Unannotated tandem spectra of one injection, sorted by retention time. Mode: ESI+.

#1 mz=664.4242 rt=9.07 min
664.4218|100.00 662.4374|4.22 133.0810|3.61 175.1301|3.57 662.7252|3.52 662.4028|3.49 491.3058|3.04 609.4012|2.64 661.7373|2.50 97.0643|2.46 99.0782|2.38 117.0865|2.37 103.0370|2.22 305.1550|2.13

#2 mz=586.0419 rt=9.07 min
586.0397|100.00 584.3629|7.19 447.2820|6.99 389.2450|5.87 505.3346|5.24 301.1449|4.94 117.0911|4.18 421.2227|4.05 301.2057|3.56 345.2105|3.53 507.2775|3.46 364.2032|3.33 390.2468|3.30 299.1378|3.06

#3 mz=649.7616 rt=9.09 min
649.7591|100.00 117.0936|4.19 477.2981|3.62 505.3130|3.50 133.0856|3.43 447.2886|3.24 648.0616|3.12 563.3645|3.05 639.3884|2.82 647.3937|2.82 419.2532|2.71 331.2023|2.65 647.0682|2.52 377.2040|2.51

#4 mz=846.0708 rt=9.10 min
846.0709|100.00 117.0921|2.87 99.0814|2.40 175.1347|2.30 505.3404|2.28 841.9120|1.84 449.2696|1.83 177.1108|1.71 391.2369|1.67 844.5497|1.64 682.4338|1.55 623.3992|1.49 157.1031|1.43 215.1407|1.39

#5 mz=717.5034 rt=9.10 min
389.2516|100.00 505.3334|83.84 447.2933|80.86 117.0902|72.61 563.3737|68.46 621.4181|60.01 331.2095|51.81 564.3762|43.29 679.4560|43.14 175.1331|39.89 313.1983|39.16 390.2539|32.96 371.2390|31.20 448.2972|31.20

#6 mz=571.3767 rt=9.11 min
571.3752|100.00 389.2505|10.12 447.2896|7.72 233.1847|6.20 184.8898|5.32 435.2592|5.32 391.2244|5.04 177.1139|4.76 115.0732|4.68 87.0464|3.92 177.1369|3.68 366.2221|3.48 118.0976|3.36 448.2988|3.36

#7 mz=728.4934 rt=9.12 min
728.4957|100.00 563.3726|1.62 389.2488|1.59 621.4122|1.37 447.2899|1.30 117.0909|1.22 726.1025|1.00 331.2128|0.92 505.3339|0.92 725.4485|0.89 506.3382|0.82 186.1227|0.72 448.2980|0.67 725.5266|0.67

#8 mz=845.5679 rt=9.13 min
845.5667|100.00 563.3730|3.02 841.9128|2.87 333.1880|2.47 447.2882|2.29 503.3195|2.17 505.3368|2.01 790.5168|1.92 837.5718|1.84 389.2530|1.82 133.0890|1.75 681.4363|1.70 843.0852|1.69 117.0912|1.67

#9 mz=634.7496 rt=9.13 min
634.7484|100.00 633.0459|5.95 117.0901|5.22 349.1796|5.12 632.1472|4.96 621.4165|3.70 175.1321|3.68 133.0859|3.55 632.6469|3.38 632.3979|3.25 360.2131|3.20 410.2616|3.16 447.2894|2.95 433.2743|2.65

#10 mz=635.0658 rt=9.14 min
635.0630|100.00 633.0195|6.20 633.3580|5.84 447.2758|4.60 117.0877|3.33 133.0804|3.33 505.3140|3.02 407.2047|2.96 632.3734|2.82 389.2355|2.61 631.8749|2.61 632.8901|2.55 144.0737|2.46 419.2421|2.44

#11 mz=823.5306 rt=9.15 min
823.5302|100.00 820.5080|6.02 820.8445|4.81 505.3207|3.60 820.1673|3.09 821.1755|3.06 447.2792|3.03 821.5057|2.14 186.1166|1.94 579.3540|1.89 811.5031|1.80 637.3931|1.56 157.1168|1.53 233.1675|1.45

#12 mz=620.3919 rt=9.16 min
620.3892|100.00 539.9888|14.57 557.9954|8.03 477.9764|5.56 563.3593|5.43 618.3830|5.05 617.6968|4.75 99.0780|4.72 175.1289|4.55 117.0900|4.22 447.2779|4.22 377.2021|3.99 435.2496|3.99 319.1682|3.79

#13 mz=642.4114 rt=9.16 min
639.7255|100.00 393.1981|81.59 505.3209|72.51 447.2784|68.31 639.3826|65.48 117.0888|63.38 625.3607|59.23 382.2128|58.25 509.2734|57.57 469.2658|52.20 621.4017|45.00 640.3893|44.29 389.2372|43.12 567.3093|42.90

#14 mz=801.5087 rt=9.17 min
801.5081|100.00 477.2850|1.45 389.2292|1.38 447.2734|1.34 117.0854|1.28 175.1237|1.28 99.0748|1.25 622.4067|1.07 563.3530|0.97 115.0702|0.95 361.2048|0.94 97.0638|0.88 564.3588|0.88 593.3609|0.84

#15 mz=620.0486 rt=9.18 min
620.0457|100.00 539.9788|9.93 117.0869|5.45 177.1030|4.07 618.0307|3.82 505.3070|3.80 133.0807|3.72 455.9638|3.34 349.1694|3.07 477.2815|3.07 541.3253|2.97 475.9784|2.80 477.9646|2.49 157.1173|2.44

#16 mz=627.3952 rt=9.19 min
447.2629|100.00 624.6996|94.68 625.0469|74.85 389.2263|73.49 117.0856|66.02 605.3792|61.82 349.1673|57.18 505.3024|54.74 563.3479|50.10 476.2741|49.88 418.2335|46.80 625.3657|40.62 523.2871|34.23 409.2387|33.54

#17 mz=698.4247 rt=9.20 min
698.4246|100.00 133.0776|3.18 87.0371|2.55 696.7204|2.30 695.4040|2.20 439.2531|2.16 678.7407|1.80 567.3036|1.71 593.3611|1.71 651.4047|1.68 177.1052|1.66 377.1940|1.65 696.0599|1.64 440.2428|1.55

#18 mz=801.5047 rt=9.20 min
801.5038|100.00 389.2295|2.50 477.2832|1.68 447.2739|1.66 799.4469|1.61 157.1151|1.53 133.0780|1.44 505.3087|1.26 776.8002|1.21 215.1301|1.17 97.0626|1.12 797.4916|1.05 99.0751|1.04 115.0699|1.02

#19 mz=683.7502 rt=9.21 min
683.7495|100.00 133.0773|3.07 681.0627|2.95 581.3239|2.79 361.2064|2.59 405.2252|2.58 115.0691|2.39 680.7219|2.23 377.1914|2.14 411.2036|2.10 449.2460|2.10 417.2399|2.08 639.3633|2.08 407.2070|2.00

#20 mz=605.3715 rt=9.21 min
605.3690|100.00 389.2303|6.29 447.2695|5.23 117.0849|4.37 505.3123|4.13 603.3827|3.65 363.1827|3.57 563.3576|3.55 305.1389|3.47 479.2635|3.33 537.2921|3.31 333.1759|3.25 421.2224|3.21 535.3224|3.19

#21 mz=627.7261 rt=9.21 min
447.2710|100.00 389.2271|94.58 117.0851|78.96 605.3684|78.96 349.1680|71.48 605.7098|68.16 581.3249|61.57 625.3635|58.84 360.1912|54.35 606.0433|54.35 331.1989|51.66 407.2003|51.37 624.7097|45.95 534.8201|42.65

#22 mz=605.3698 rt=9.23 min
605.3683|100.00 447.2697|5.39 595.3376|3.08 331.1906|3.07 505.3105|2.76 175.1230|2.69 389.2283|2.55 180.0995|2.33 374.2088|2.09 603.3787|1.89 537.2939|1.83 493.2712|1.78 551.3106|1.78 197.1051|1.71

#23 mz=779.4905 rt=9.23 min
779.4914|100.00 776.4672|17.68 776.8013|17.38 776.1306|13.51 777.1365|12.89 777.4716|5.69 117.0845|2.26 108.0801|1.94 175.1261|1.36 777.8045|1.35 331.1985|1.22 665.4061|1.11 549.3287|1.09 186.1163|0.98

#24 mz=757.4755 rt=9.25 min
757.4759|100.00 505.3049|2.44 389.2270|2.38 117.0857|1.88 447.2661|1.87 175.1233|1.80 563.3472|1.69 621.3813|1.65 87.0379|1.60 115.0683|1.51 713.0830|1.43 99.0756|1.36 133.0786|1.29 738.4576|1.22

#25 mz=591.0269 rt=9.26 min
591.0256|100.00 588.3445|6.20 115.0699|4.45 447.2653|4.22 563.3447|3.97 313.1778|3.76 587.8169|3.50 133.0776|3.08 389.2302|3.03 587.8485|3.03 505.3066|3.01 347.1862|2.65 108.0766|2.47 255.1424|2.47

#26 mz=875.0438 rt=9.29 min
875.0442|100.00 117.0851|3.95 873.5135|3.71 177.1084|2.55 233.1611|2.29 449.2531|2.26 447.2699|2.10 681.4074|2.08 854.1777|1.91 157.0943|1.88 838.0145|1.78 99.0765|1.74 391.2027|1.56 505.3060|1.56

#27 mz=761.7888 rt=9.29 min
758.4780|100.00 757.9767|95.31 761.7870|62.89 758.9776|35.67 759.4818|18.63 757.4710|8.75

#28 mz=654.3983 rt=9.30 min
654.3978|100.00 447.2622|2.59 87.0368|2.02 651.7148|1.75 175.1246|1.57 393.1847|1.52 117.0835|1.50 177.1022|1.49 389.2289|1.49 476.2665|1.46 465.2376|1.36 652.3789|1.36 493.2761|1.34 563.3364|1.32

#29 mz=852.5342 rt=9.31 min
852.5339|100.00 695.4110|1.86 463.2679|1.69 505.3075|1.55 347.1880|1.52 389.2289|1.48 447.2696|1.36 564.3431|1.31 753.4562|1.30 579.3386|1.29 637.3737|1.24 371.2226|1.22 696.4237|1.21 117.0835|1.14

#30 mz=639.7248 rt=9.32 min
639.7228|100.00 637.3707|4.89 133.0779|3.05 637.6494|2.90 563.3481|2.72 363.1784|2.56 447.2694|2.49 637.0333|2.49 389.2321|2.48 177.1078|2.46 349.1623|2.34 432.2483|2.30 87.0403|2.23 505.3044|2.15

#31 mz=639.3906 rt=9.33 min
639.3902|100.00 117.0840|3.42 389.2291|2.69 391.2118|2.60 363.1743|2.57 619.3657|2.44 87.0397|2.11 177.1016|2.11 637.3828|2.09 421.2161|2.05 347.1865|2.02 563.3474|1.90 405.2263|1.86 505.3063|1.83

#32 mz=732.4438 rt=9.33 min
732.4439|100.00 133.0801|4.23 144.0683|2.18 117.0830|1.87 157.1142|1.83 115.0687|1.76 463.2640|1.75 730.4123|1.72 483.2762|1.67 607.3605|1.61 729.4584|1.54 419.2371|1.47 439.2582|1.39 87.0390|1.39

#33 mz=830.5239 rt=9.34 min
830.5244|100.00 447.2699|2.09 651.3899|1.47 505.3140|1.36 826.9830|1.31 186.1154|1.29 563.3509|1.25 175.1243|1.20 621.3853|1.19 389.2363|1.15 593.3654|1.13 810.1639|1.13 371.2198|1.10 767.4730|1.03

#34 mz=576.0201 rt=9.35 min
576.0180|100.00 389.2374|9.97 503.2931|8.39 447.2634|7.97 313.1843|7.70 505.3092|7.14 117.0825|6.40 405.2190|6.17 175.1276|5.89 564.3474|5.42 388.2276|5.33 133.0816|5.20 463.2625|5.06 371.2165|4.92

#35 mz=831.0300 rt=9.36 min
831.0308|100.00 175.1254|2.49 505.3085|1.85 593.3536|1.76 117.0851|1.62 810.4946|1.58 810.1550|1.50 535.3215|1.47 420.2403|1.47 829.5086|1.40 447.2726|1.35 709.4362|1.33 389.2313|1.31 651.4029|1.29

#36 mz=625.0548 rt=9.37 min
625.0522|100.00 622.0043|19.71 623.0007|6.25 623.3494|4.89 447.2737|4.41 539.9813|3.55 117.0849|3.23 461.2643|2.68 537.2982|2.60 133.0794|2.25 438.2655|2.25 490.2837|2.25 535.3148|2.19 381.2164|2.14

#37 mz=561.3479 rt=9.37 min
561.3482|100.00 184.8813|10.31 389.2343|7.49 331.1885|5.44 559.3553|4.98 453.7679|4.90 117.0856|4.83 175.1241|4.67 505.3179|4.48 79.0627|4.25 242.8314|4.05 559.2696|3.63 556.4224|3.48 108.0797|3.21

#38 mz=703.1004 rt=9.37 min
703.0997|100.00 133.0798|3.50 700.4140|2.49 177.1035|2.26 352.1993|2.21 654.7271|2.12 333.1764|2.04 700.7535|2.01 117.0844|1.93 483.2865|1.93 463.2651|1.85 654.3972|1.74 103.0682|1.68 479.2617|1.66

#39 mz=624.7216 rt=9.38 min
624.7205|100.00 622.0023|31.39 623.0051|5.07 539.9847|4.08 389.2389|3.19 505.3093|3.09 447.2758|3.06 621.3918|3.06 477.9670|2.65 490.2942|2.63 563.3568|2.45 117.0857|2.33 371.2206|2.23 133.0780|2.10

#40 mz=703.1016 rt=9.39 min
703.1006|100.00 133.0801|3.19 89.0545|1.89 405.2281|1.73 117.0851|1.65 477.2831|1.49 197.1059|1.42 623.3752|1.36 701.0894|1.18 233.1668|1.18 333.1719|1.17 505.3009|1.17 439.2565|1.16 391.2139|1.15

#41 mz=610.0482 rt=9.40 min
610.0439|100.00 433.2562|3.47 447.2729|3.24 607.6841|3.20 482.2858|2.74 593.3587|2.57 175.1263|2.48 551.3212|2.42 505.3104|2.38 275.1368|2.24 607.3657|2.19 377.1984|2.16 333.1712|2.07 375.2162|2.07

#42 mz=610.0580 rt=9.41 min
610.0558|100.00 377.2060|4.61 117.0877|3.89 447.2819|3.33 331.1994|2.90 505.3224|2.75 389.2416|2.70 435.2484|2.39 115.0698|2.35 319.1632|2.23 333.1803|2.11 506.3215|2.08 390.2427|1.81 381.2240|1.75

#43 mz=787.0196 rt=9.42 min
787.0193|100.00 117.0868|3.68 389.2365|2.41 447.2820|2.00 175.1265|1.98 785.4966|1.82 157.1174|1.80 679.4423|1.60 766.8189|1.59 737.4800|1.39 563.3627|1.36 785.1190|1.35 564.3668|1.32 505.3224|1.18

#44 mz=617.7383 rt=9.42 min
389.2411|100.00 447.2822|61.62 157.1155|54.00 432.2576|54.00 319.1660|52.78 595.7103|51.03 133.0807|49.49 374.2189|48.78 351.2117|47.22 435.2427|46.19 175.1305|42.53 439.2726|40.80 490.7955|40.62 409.2537|39.94

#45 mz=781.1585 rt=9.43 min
781.1589|100.00 186.1222|4.53 563.3642|4.27 447.2792|4.23 448.2867|4.12 117.0882|3.41 389.2408|3.35 175.1278|3.17 778.4863|3.06 779.0294|2.94 144.0739|2.83 779.5096|2.83 133.0825|2.76 679.4479|2.68

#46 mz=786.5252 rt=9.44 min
786.5258|100.00 447.2866|1.87 389.2447|1.74 766.1558|1.47 766.4842|1.43 175.1303|1.03 679.4470|0.99 505.3246|0.85 563.3675|0.82 186.1209|0.80 117.0883|0.74 233.1697|0.73 115.0748|0.72 506.3263|0.72

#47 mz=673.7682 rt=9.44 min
673.7672|100.00 117.0888|2.31 671.0797|2.02 115.0733|1.93 435.2516|1.93 175.1320|1.73 177.1081|1.69 389.2467|1.64 672.1658|1.59 453.2629|1.41 521.3239|1.35 419.2531|1.34 670.7420|1.32 609.3660|1.31

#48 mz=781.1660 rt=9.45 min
781.1661|100.00 563.3658|12.66 389.2426|12.30 447.2846|11.35 505.3221|9.96 621.4069|7.81 186.1200|6.66 679.4500|5.72 117.0873|5.70 115.0730|5.33 133.0849|5.13 233.1759|4.74 737.4868|4.67 157.1214|4.48

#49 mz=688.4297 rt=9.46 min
688.4291|100.00 233.1656|1.84 313.1824|1.76 389.2304|1.48 117.0873|1.45 177.1063|1.43 175.1264|1.41 393.1939|1.35 621.3950|1.24 563.3520|1.23 396.2257|1.22 505.3022|1.17 477.2892|1.15 683.3958|1.15

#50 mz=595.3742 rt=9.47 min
595.3726|100.00 447.2725|3.79 505.3188|3.27 389.2389|2.54 117.0879|2.40 175.1259|2.35 391.2141|2.12 417.2471|2.07 405.2343|1.98 371.7256|1.81 133.0812|1.81 507.3051|1.59 563.3510|1.59 115.0695|1.56

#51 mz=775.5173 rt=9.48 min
447.2746|100.00 389.2354|84.42 175.1257|75.10 505.3131|70.95 621.3943|62.21 117.0872|58.40 563.3555|58.20 737.4724|41.89 679.4359|37.74 331.1995|30.66 233.1660|30.15 313.1881|29.69 448.2792|28.74 622.3961|28.54

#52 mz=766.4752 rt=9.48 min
766.4737|100.00 117.0867|4.04 115.0711|3.20 175.1263|3.12 133.0847|3.07 233.1657|2.99 99.0764|2.72 717.4391|2.30 709.4380|2.01 712.4323|1.98 157.1183|1.90 504.8080|1.90 435.2415|1.89 309.2162|1.83

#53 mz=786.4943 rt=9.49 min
786.4955|100.00 621.3799|1.46 447.2663|1.45 505.3043|1.43 389.2276|1.22 563.3457|1.16 766.4598|1.04 679.4194|0.82 506.3125|0.73 233.1608|0.66 186.1130|0.65 117.0848|0.61 737.4608|0.60 175.1250|0.59

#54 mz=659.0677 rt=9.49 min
659.0670|100.00 133.0787|1.99 117.0848|1.92 349.1611|1.57 363.1727|1.50 579.3350|1.36 177.1004|1.34 505.3062|1.34 482.2960|1.25 99.0754|1.24 405.2233|1.23 497.7921|1.20 477.2755|1.17 386.2265|1.14

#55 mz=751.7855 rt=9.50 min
751.7860|100.00 703.0858|2.11 702.7559|1.65 749.4574|1.58 177.1046|1.41 477.2777|1.40 410.2287|1.38 681.3983|1.37 432.2385|1.35 173.0864|1.35 417.2416|1.30 697.4061|1.21 144.0680|1.20 476.7648|1.18

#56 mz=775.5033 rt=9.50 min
447.2671|100.00 389.2280|96.09 117.0843|84.13 621.3813|82.71 563.3428|79.69 505.3035|69.09 175.1245|55.57 233.1592|49.73 679.4233|48.75 313.1813|47.24 751.7837|42.92 737.4594|40.11 331.1884|36.89 751.4527|34.81

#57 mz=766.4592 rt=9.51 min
766.4589|100.00 117.0853|4.98 108.0802|3.61 115.0686|3.27 137.0992|2.68 712.4050|2.41 722.7644|2.40 367.2377|2.20 133.0798|2.19 175.1222|2.19 157.1129|2.10 99.0754|2.05 349.1668|2.02 535.2960|2.02

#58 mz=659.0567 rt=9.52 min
659.0563|100.00 563.3284|1.92 447.2588|1.84 108.0777|1.60 117.0836|1.55 375.2012|1.36 363.1697|1.22 621.3683|1.18 609.3344|1.15 87.0372|1.11 389.2200|1.11 639.3506|1.11 505.2991|1.10 410.2390|1.06

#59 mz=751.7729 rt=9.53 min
751.7728|100.00 723.4384|2.49 749.4412|2.39 749.9464|2.20 410.2274|1.99 381.2153|1.92 659.0580|1.86 117.0843|1.78 468.2604|1.78 708.0867|1.63 177.0996|1.57 732.4366|1.52 535.2987|1.45 435.2244|1.41

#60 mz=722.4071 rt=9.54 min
722.4070|100.00 673.7109|2.34 117.0799|2.07 405.2069|2.03 475.2573|1.78 463.2414|1.57 89.0516|1.41 347.1718|1.36 490.2595|1.36 521.2792|1.32 625.3121|1.32 505.2748|1.27 389.1979|1.26 177.0951|1.23

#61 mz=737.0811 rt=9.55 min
737.0806|100.00 166.0719|1.98 734.3940|1.64 735.3760|1.54 690.0544|1.33 579.3102|1.22 255.1279|1.20 462.2314|1.17 490.7676|1.14 690.3664|1.14 405.2032|1.11 565.2918|1.09 533.2927|1.08 345.1700|0.96

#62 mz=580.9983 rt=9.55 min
580.9974|100.00 579.2939|5.55 395.2084|3.79 447.2472|3.48 313.1690|2.86 371.2041|2.79 361.1852|2.70 175.1159|2.63 505.2821|2.54 433.2365|2.52 535.2968|2.47 115.0636|2.29 545.3055|2.19 331.1780|2.08

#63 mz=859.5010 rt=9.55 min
859.5012|100.00 815.1156|4.38 815.4481|3.97 419.2154|2.18 800.4443|1.92 447.2464|1.63 233.1499|1.37 814.7885|1.29 593.3230|1.23 857.1467|1.23 856.4878|1.22 477.2574|1.18 825.4774|1.14 172.0953|1.11

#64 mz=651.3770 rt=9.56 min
425.2206|100.00 447.2479|94.29 117.0791|92.87 396.2001|89.50 629.3554|82.86 454.2381|79.20 648.6835|77.29 313.1679|73.00 649.0193|66.65 389.2101|63.48 338.1690|59.38 621.3493|58.40 649.3593|56.20 367.1855|55.08

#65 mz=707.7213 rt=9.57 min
707.7202|100.00 133.0707|3.21 117.0781|2.27 659.3647|1.74 658.6854|1.71 361.1825|1.59 682.3625|1.49 490.2518|1.37 405.1991|1.36 659.0375|1.33 695.3685|1.31 439.2296|1.29 704.6902|1.29 705.0373|1.29

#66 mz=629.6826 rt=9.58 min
629.6813|100.00 627.8320|4.87 628.0800|4.16 447.2415|2.91 389.2043|2.60 505.2774|2.16 133.0684|1.87 439.2291|1.80 313.1644|1.76 177.0916|1.75 331.1700|1.75 117.0771|1.68 391.1915|1.64 157.1021|1.59

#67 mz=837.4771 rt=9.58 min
837.4772|100.00 447.2405|1.84 117.0783|1.79 433.2305|1.73 607.3296|1.27 723.4106|1.19 186.1035|1.13 814.7719|1.11 505.2742|1.10 564.3151|1.07 491.2645|1.06 815.1080|1.02 563.3081|1.01 785.7514|1.00

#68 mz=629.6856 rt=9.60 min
629.6850|100.00 447.2431|2.34 389.2108|1.98 175.1163|1.91 117.0775|1.78 627.8362|1.68 628.0842|1.50 621.3496|1.41 115.0633|1.37 563.3131|1.24 377.1712|1.20 449.2222|1.15 313.1643|1.13 319.1400|1.13

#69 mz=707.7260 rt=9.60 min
707.7256|100.00 117.0791|1.65 563.3101|1.10 177.0933|0.97 424.2148|0.92 504.2684|0.91 549.3018|0.91 374.1845|0.90 133.0724|0.88 432.2272|0.88 477.2481|0.88 653.6877|0.86 89.0487|0.84 498.2663|0.82

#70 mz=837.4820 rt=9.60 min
837.4823|100.00 785.7601|2.58 815.1096|2.11 447.2426|1.57 117.0792|1.46 786.0949|1.41 621.3485|1.20 785.4284|1.17 679.3810|1.13 505.2819|1.09 563.3174|1.07 389.2078|0.97 549.3015|0.93 433.2348|0.85

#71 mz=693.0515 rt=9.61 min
693.0522|100.00 644.6948|2.04 644.3558|1.56 405.2057|1.52 410.2095|1.44 439.2337|1.42 691.3860|1.28 391.1869|1.20 644.0156|1.20 133.0708|1.17 526.2828|1.17 419.2141|1.15 361.1791|1.07 381.1995|1.07

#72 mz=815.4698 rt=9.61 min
815.4723|100.00 447.2446|2.07 117.0780|1.60 563.3140|1.57 621.3533|1.54 389.2099|1.50 505.2795|1.23 679.3863|1.22 737.4203|1.11 186.1050|0.95 99.0705|0.93 771.0905|0.91 622.3521|0.83 175.1144|0.79

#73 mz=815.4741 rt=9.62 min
815.4749|100.00 505.2828|1.63 389.2111|1.50 447.2447|1.49 563.3171|1.48 737.4217|1.16 233.1511|1.06 621.3511|0.93 622.3547|0.88 175.1149|0.83 795.4581|0.81 331.1722|0.77 157.1082|0.71 679.3912|0.68

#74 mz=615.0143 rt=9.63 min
615.0128|100.00 447.2462|3.39 505.2828|2.29 389.2099|2.24 563.3128|1.87 117.0776|1.77 446.2346|1.70 391.1882|1.47 405.2039|1.46 506.2785|1.38 388.1993|1.35 157.1056|1.29 477.2566|1.26 417.2170|1.22

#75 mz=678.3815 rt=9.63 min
678.3802|100.00 468.2492|2.76 675.3574|2.66 675.6180|2.53 676.1219|2.48 347.1670|2.22 405.2035|2.19 361.1788|2.18 579.3007|1.97 651.3599|1.86 417.2191|1.82 637.3480|1.78 463.2399|1.70 676.3599|1.56

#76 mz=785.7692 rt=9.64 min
785.7696|100.00 144.0611|3.22 115.0601|2.68 737.0784|2.47 191.1089|2.33 177.0916|2.27 389.1920|2.27 595.3012|2.16 709.3915|2.16 707.3974|2.10 512.2629|2.06 731.7344|2.06 782.4054|2.02 731.3904|1.88

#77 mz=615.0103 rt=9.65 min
615.0103|100.00 117.0777|3.28 447.2419|2.62 389.2072|2.44 388.1960|1.82 405.1987|1.64 563.3130|1.57 505.2765|1.52 504.2694|1.50 446.2336|1.48 133.0714|1.41 371.2009|1.28 463.2357|1.28 233.1480|1.19

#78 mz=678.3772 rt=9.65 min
678.3765|100.00 675.3575|2.22 117.0792|1.37 505.2812|1.29 675.6121|1.27 177.0948|1.25 507.2564|1.21 419.2144|1.20 361.1791|1.19 108.0732|1.14 629.6846|1.13 435.2090|1.11 676.3734|1.11 133.0704|1.06

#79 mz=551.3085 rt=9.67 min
551.3079|100.00 447.2440|7.70 117.0786|4.97 389.2091|4.66 433.2234|2.68 549.2886|2.65 371.1937|2.57 255.1249|2.48 438.2338|2.46 505.2797|2.46 506.2752|2.40 520.7176|2.24 548.0338|2.18 511.8918|2.12

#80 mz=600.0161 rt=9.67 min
600.0152|100.00 447.2531|3.69 389.2147|3.41 505.2911|2.80 419.2265|2.17 424.2288|2.03 351.1935|1.83 448.2550|1.78 405.2121|1.64 477.2596|1.53 593.3271|1.49 380.2103|1.42 331.1819|1.40 487.2769|1.38

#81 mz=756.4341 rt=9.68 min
756.4341|100.00 708.0748|3.11 707.7314|2.62 707.4019|1.78 117.0825|1.66 391.1958|1.63 493.2526|1.60 447.2527|1.53 681.3849|1.53 702.0547|1.52 753.4271|1.52 637.3548|1.50 233.1528|1.45 432.2262|1.43

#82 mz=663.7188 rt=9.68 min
663.7170|100.00 419.2236|2.22 117.0803|2.01 87.0361|1.82 175.1172|1.80 395.2112|1.67 431.2388|1.66 133.0743|1.60 391.1963|1.57 661.0345|1.54 361.1880|1.53 563.3275|1.39 479.2361|1.37 405.2054|1.35

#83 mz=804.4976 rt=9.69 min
505.2883|100.00 447.2536|90.04 389.2170|76.27 679.3991|67.92 756.4293|66.21 117.0814|63.09 563.3260|61.72 621.3602|50.63 756.0973|47.56 756.7712|46.09 313.1711|40.67 175.1189|38.06 737.4342|34.89 506.2904|32.64

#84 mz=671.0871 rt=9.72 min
483.7769|100.00 447.2701|87.45 396.2173|70.95 117.0833|69.73 649.0613|69.58 454.2561|59.18 409.2458|57.71 363.1798|57.42 648.7259|55.96 649.3921|55.66 389.2294|54.35 669.0662|52.69 653.3692|48.78 367.1971|48.51

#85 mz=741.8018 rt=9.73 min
741.8016|100.00 133.0823|2.23 692.7673|1.56 687.7568|1.27 417.2473|1.15 405.2351|1.14 391.2141|1.10 463.2767|1.08 695.4308|1.07 157.1176|1.05 739.4587|1.03 144.0697|1.01 621.3861|1.00 490.2931|0.98

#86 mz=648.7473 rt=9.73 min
648.7458|100.00 447.2798|2.11 117.0883|1.82 389.2415|1.63 175.1262|1.58 487.3051|1.43 435.2432|1.33 377.2063|1.29 505.3241|1.26 108.0834|1.22 391.2246|1.22 621.3955|1.22 526.3098|1.22 563.3580|1.21

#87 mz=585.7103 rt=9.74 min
585.7075|100.00 583.8649|3.90 375.2223|2.79 584.1179|2.64 505.3221|2.36 317.1809|2.29 487.3065|2.25 447.2774|2.17 389.2377|2.11 108.0828|2.01 489.3206|1.98 419.2439|1.76 299.1718|1.75 331.1953|1.68

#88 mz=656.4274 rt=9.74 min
389.2392|100.00 447.2752|90.48 117.0871|89.45 403.2369|81.93 432.2533|64.70 490.2928|64.70 313.1891|60.21 377.1963|58.06 133.0821|56.69 438.2726|56.40 233.1661|50.44 621.3975|48.54 435.2433|48.02 374.2143|47.39

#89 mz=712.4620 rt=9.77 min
712.4617|100.00 663.7594|3.46 664.0945|2.46 664.4290|2.02 133.0835|2.02 366.2278|1.99 461.2804|1.98 497.3214|1.56 710.2231|1.55 663.4300|1.41 439.2622|1.41 593.3815|1.33 453.2843|1.32 709.4534|1.27

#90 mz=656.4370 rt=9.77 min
117.0891|100.00 634.4130|95.90 505.3248|80.81 435.2498|78.61 461.2813|77.29 447.2837|73.49 389.2444|69.68 377.2095|61.62 432.2622|60.89 461.7867|58.25 519.3243|57.52 319.1689|56.05 177.1107|54.00 634.7432|53.42

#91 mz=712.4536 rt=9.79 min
712.4534|100.00 663.7521|2.18 663.4203|1.72 117.0864|1.60 157.1186|1.43 664.0845|1.30 709.7545|1.24 108.0842|1.19 483.2953|1.18 177.1069|1.15 490.3163|1.09 710.7249|1.04 175.1286|1.02 461.2730|0.99

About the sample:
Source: Mus musculus
Instrument: maXis
Sample: treatment: drinking water only (control); time: day after treatment: d12; method: C18 reverse phase, positive ESI LC-MS/MS; treatment stage: Post-treatment; material: feces
